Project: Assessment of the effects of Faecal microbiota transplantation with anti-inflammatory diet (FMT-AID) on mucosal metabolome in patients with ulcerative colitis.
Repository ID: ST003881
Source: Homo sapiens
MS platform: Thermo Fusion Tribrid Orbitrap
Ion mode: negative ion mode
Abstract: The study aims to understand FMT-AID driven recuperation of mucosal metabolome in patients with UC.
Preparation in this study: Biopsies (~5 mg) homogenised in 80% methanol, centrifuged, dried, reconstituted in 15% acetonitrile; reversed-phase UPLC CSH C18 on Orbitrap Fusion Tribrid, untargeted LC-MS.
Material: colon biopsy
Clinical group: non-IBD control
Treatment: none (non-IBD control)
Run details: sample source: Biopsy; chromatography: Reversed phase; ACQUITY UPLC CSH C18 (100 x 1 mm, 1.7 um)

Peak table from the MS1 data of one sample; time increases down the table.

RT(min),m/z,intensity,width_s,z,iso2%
12.58,168.0430,1.6e4,24,-,-
12.58,388.8744,1.5e4,47,-,-
12.64,662.1586,1.5e4,54,-,-
12.67,193.9519,4.3e4,56,-,-
12.67,138.9800,2.8e4,63,-,-
12.67,222.9473,1.5e4,52,-,-
12.70,211.9180,2.4e5,59,-,-
12.70,201.8892,2.4e5,59,-,-
12.70,228.0644,2.2e4,31,-,-
12.70,226.9963,2.0e4,63,-,-
12.70,146.9829,1.4e4,94,-,-
12.73,213.9151,7.0e4,63,-,-
12.73,167.9281,2.6e4,59,-,-
12.73,289.9343,2.4e4,56,-,-
12.76,177.9569,8.6e4,57,-,-
12.76,124.8911,4.6e4,56,-,-
12.76,222.9503,3.1e4,63,-,-
12.76,438.5672,2.1e4,49,-,-
12.79,219.9516,5.0e4,61,-,-
12.79,195.8545,2.9e4,78,-,-
12.79,154.8686,1.4e4,44,-,-
12.81,209.9227,1.4e4,49,-,-
12.81,283.9029,1.3e4,63,-,-
12.84,157.8629,1.3e5,57,-,-
12.87,143.9352,1.7e4,40,-,-
12.87,129.8672,1.6e4,63,-,-
12.87,91.0050,1.4e4,38,-,-
12.87,652.0827,1.4e4,68,-,-
12.90,159.8600,7.2e4,56,-,-
12.90,94.9250,6.5e4,65,-,-
12.93,177.8447,7.9e4,57,-,-
12.93,222.8423,1.4e4,56,-,-
12.93,251.8223,1.3e4,63,-,-
12.96,213.8894,1.4e4,49,-,-
12.99,179.8418,8.0e4,59,-,-
12.99,198.8084,2.2e4,47,-,-
12.99,489.5720,1.4e4,40,-,-
13.02,161.8498,9.3e4,54,-,-
13.02,163.8468,8.5e4,52,-,-
13.02,193.8156,4.7e4,47,-,-
